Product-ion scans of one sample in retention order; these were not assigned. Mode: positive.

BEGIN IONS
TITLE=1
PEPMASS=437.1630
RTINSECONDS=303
437.159 316
420.241 316
419.252 280
419.216 326
419.181 999
397.181 265
395.240 265
373.302 265
363.133 326
338.207 374
337.263 285
282.197 476
267.143 489
241.130 285
177.059 550
173.139 265
119.096 360
112.112 299
END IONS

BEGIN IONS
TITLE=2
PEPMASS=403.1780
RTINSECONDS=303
387.177 194
385.370 201
376.224 208
369.165 153
347.155 153
343.164 198
322.120 325
321.110 999
321.095 575
307.164 157
304.201 198
278.136 179
277.110 649
241.084 201
216.070 257
204.063 604
175.118 175
144.072 160
END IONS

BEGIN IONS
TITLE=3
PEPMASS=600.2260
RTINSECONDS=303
582.233 425
557.264 124
556.254 525
370.100 157
369.095 999
352.094 209
351.090 514
341.099 208
325.107 386
323.090 113
297.109 129
232.163 183
232.154 300
214.144 336
196.134 162
178.123 138
132.069 114
112.113 178
END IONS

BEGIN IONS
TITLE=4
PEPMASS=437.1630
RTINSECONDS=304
419.185 548
419.118 643
397.188 630
367.176 602
356.057 507
320.183 890
319.163 630
319.011 821
281.193 643
247.174 548
217.175 958
186.058 493
177.054 493
173.140 671
149.026 548
145.099 507
145.033 999
109.071 548
END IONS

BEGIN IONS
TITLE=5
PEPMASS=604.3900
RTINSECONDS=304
587.374 634
586.352 919
586.236 555
586.180 602
548.894 809
545.096 571
542.358 682
485.204 602
455.358 793
446.192 999
428.229 682
411.111 713
381.153 539
374.111 666
252.131 713
239.120 587
231.148 745
191.181 682
END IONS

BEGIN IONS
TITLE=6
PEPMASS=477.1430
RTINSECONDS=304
459.285 999
459.156 871
442.286 679
440.243 653
384.132 563
355.181 602
319.087 602
315.106 563
309.255 512
276.217 551
256.227 884
213.164 551
213.079 538
213.039 679
210.155 551
203.887 692
177.103 653
146.008 602
END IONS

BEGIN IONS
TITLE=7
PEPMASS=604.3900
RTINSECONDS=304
587.293 584
586.373 726
568.383 545
547.184 532
545.135 506
418.339 765
392.311 778
368.133 690
299.173 493
253.116 506
231.138 506
217.139 584
210.158 817
190.180 674
161.132 519
147.103 804
133.108 506
127.038 999
END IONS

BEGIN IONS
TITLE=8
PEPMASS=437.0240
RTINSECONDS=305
423.301 361
419.237 468
387.121 361
376.216 446
365.739 585
358.229 595
349.201 610
299.254 574
299.212 404
275.128 999
245.186 383
177.095 361
145.111 351
142.093 542
138.080 351
125.102 414
121.101 372
83.063 414
END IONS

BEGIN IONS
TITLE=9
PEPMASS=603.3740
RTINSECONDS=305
586.377 357
585.372 999
574.399 169
573.382 197
559.359 147
543.327 143
453.339 412
436.320 268
435.343 184
435.320 696
418.314 149
417.315 225
393.318 247
191.182 418
191.175 159
189.166 799
183.110 157
163.113 149
END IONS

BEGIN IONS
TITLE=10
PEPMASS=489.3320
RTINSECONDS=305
472.351 160
471.350 861
454.357 169
454.341 205
453.337 999
436.330 212
435.330 278
435.311 113
417.326 125
411.322 91
394.172 128
393.315 126
231.143 157
207.176 500
189.159 95
185.132 89
147.114 117
128.078 98
END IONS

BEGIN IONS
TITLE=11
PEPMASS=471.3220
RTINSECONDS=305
453.346 999
453.330 576
436.334 167
435.329 579
423.328 168
417.308 232
387.217 185
207.182 457
207.169 260
205.157 200
201.130 174
197.143 216
189.173 414
187.147 178
173.139 161
159.120 206
121.100 195
119.086 216
END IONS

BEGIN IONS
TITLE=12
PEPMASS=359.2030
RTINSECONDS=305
359.202 40
342.242 64
342.227 223
341.243 145
341.221 999
324.225 71
323.213 83
311.207 99
256.227 44
241.082 56
238.215 94
229.137 60
207.076 65
168.051 76
151.090 58
114.096 39
112.086 88
95.096 78
END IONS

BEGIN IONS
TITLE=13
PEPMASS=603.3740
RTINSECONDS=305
586.400 254
585.380 999
568.374 213
567.371 184
564.692 147
541.352 145
525.372 180
451.189 202
436.335 215
435.328 263
424.295 200
417.318 399
393.327 245
244.130 195
231.138 306
191.178 168
189.166 308
119.085 163
END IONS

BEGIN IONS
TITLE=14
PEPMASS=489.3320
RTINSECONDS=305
472.351 293
471.348 999
454.342 379
453.339 912
441.331 131
435.326 323
425.330 160
413.314 159
394.324 101
393.311 138
285.190 100
231.138 130
210.142 96
208.173 115
207.174 513
189.162 399
185.133 189
173.135 101
END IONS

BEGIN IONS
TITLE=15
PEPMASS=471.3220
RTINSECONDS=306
454.335 394
453.343 999
435.328 685
425.342 416
417.306 307
409.310 276
393.306 252
252.148 244
249.148 251
207.182 708
207.167 250
191.186 466
189.173 349
189.164 708
159.115 257
149.139 284
147.119 381
133.102 616
END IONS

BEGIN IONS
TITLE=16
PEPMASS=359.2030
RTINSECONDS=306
342.219 256
341.234 378
341.221 999
323.219 255
323.203 62
311.216 122
299.178 65
298.214 68
266.059 73
263.170 76
256.236 143
255.147 73
189.072 77
182.082 63
179.118 90
178.064 84
167.066 93
162.021 121
END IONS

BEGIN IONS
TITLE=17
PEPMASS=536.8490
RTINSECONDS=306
471.812 224
465.324 306
464.870 258
464.838 578
464.336 210
416.812 198
409.283 275
408.778 201
408.294 240
408.279 369
407.797 349
392.791 204
352.245 196
351.248 999
342.263 213
295.209 300
175.161 213
112.117 252
END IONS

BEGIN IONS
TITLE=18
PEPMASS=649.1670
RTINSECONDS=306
632.172 242
631.175 999
497.145 328
496.159 221
496.138 544
496.125 213
479.142 491
479.124 288
478.142 690
478.125 865
372.094 275
344.099 303
317.119 434
315.102 339
284.092 316
240.075 264
136.038 328
107.093 258
END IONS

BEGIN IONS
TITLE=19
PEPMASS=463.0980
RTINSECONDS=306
420.236 547
343.314 473
341.249 557
325.239 442
324.267 442
278.243 747
232.960 568
213.170 999
193.058 389
189.172 494
180.115 452
161.136 484
147.044 631
123.076 368
112.108 368
109.037 368
102.052 473
100.115 515
END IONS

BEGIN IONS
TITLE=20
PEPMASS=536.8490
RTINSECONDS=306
473.846 172
465.347 219
465.327 287
464.825 862
464.329 385
414.310 178
408.292 999
407.791 287
392.291 175
351.753 337
351.253 385
335.754 349
335.739 166
228.159 161
213.195 213
210.152 192
173.054 190
114.097 168
END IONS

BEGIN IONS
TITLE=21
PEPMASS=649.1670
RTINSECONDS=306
649.159 94
632.184 101
631.185 126
631.165 365
569.828 138
497.149 143
496.140 433
479.135 259
478.133 999
454.349 104
450.135 118
348.090 148
344.104 98
343.101 126
333.107 189
284.094 277
211.076 175
136.041 145
END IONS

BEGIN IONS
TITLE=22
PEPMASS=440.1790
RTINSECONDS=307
423.218 379
423.194 520
405.216 376
381.229 432
365.066 408
361.669 608
358.110 999
322.252 384
319.249 488
266.220 791
249.116 360
247.195 352
240.138 472
235.160 544
186.058 352
184.176 562
126.093 408
114.091 623
END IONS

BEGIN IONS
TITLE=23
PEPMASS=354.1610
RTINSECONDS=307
296.166 330
296.143 492
296.130 324
249.089 307
240.159 446
240.054 461
236.131 876
211.051 999
203.036 384
198.110 307
177.785 307
166.996 315
163.158 515
129.975 323
128.068 369
121.109 307
121.078 400
97.067 553
END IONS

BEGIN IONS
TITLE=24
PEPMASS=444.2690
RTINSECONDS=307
427.274 502
426.311 208
426.277 922
426.261 999
409.204 164
361.210 143
300.193 146
293.154 121
288.006 124
225.163 128
211.103 158
207.072 173
188.099 167
184.183 249
174.102 164
142.127 307
118.092 179
100.112 127
END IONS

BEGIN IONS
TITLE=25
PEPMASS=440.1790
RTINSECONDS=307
423.263 456
422.267 566
422.213 393
405.162 315
400.171 527
360.224 999
270.058 566
258.147 653
257.186 330
244.098 307
227.154 322
201.138 322
194.031 511
184.167 338
157.098 346
134.061 330
114.087 464
112.110 527
END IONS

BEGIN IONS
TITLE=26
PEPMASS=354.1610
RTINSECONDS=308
315.100 429
309.270 239
296.143 368
278.135 270
255.083 288
239.041 245
236.143 362
236.092 239
235.129 388
211.054 999
195.088 276
193.015 337
187.126 362
179.073 313
149.025 302
143.084 233
132.068 257
111.050 276
END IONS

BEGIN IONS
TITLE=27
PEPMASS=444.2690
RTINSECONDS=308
428.218 60
427.306 131
427.282 167
427.262 140
427.056 62
426.303 118
426.260 999
399.235 167
383.198 60
355.247 73
355.097 91
355.079 59
326.177 65
265.171 61
257.114 97
212.149 62
205.108 63
170.054 117
END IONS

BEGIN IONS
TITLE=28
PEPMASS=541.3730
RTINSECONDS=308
523.386 892
506.362 460
501.279 358
423.280 375
410.303 716
397.335 667
397.313 361
396.318 363
393.214 506
315.202 511
300.281 358
300.259 397
284.222 500
227.173 682
210.150 375
209.166 626
114.095 999
114.088 579
END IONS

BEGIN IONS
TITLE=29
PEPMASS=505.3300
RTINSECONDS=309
488.345 492
488.321 110
487.343 999
470.333 301
469.331 928
452.324 169
451.321 326
433.314 112
415.311 140
409.311 127
363.273 288
293.105 136
231.133 137
223.169 132
205.155 151
187.146 126
161.135 119
149.100 129
END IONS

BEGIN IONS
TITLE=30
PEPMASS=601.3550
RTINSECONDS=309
545.325 635
541.361 895
451.322 781
434.128 583
418.401 468
415.133 468
401.484 854
393.294 999
339.239 625
275.018 822
257.199 999
231.144 593
205.161 895
187.155 489
187.146 687
175.148 656
173.071 666
145.113 645
END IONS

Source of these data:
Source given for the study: cover crops
Preparation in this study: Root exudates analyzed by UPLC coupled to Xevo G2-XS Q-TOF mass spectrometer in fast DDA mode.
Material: root exudate
Project: CoverCrop RootExudates LCMS/MS DDA
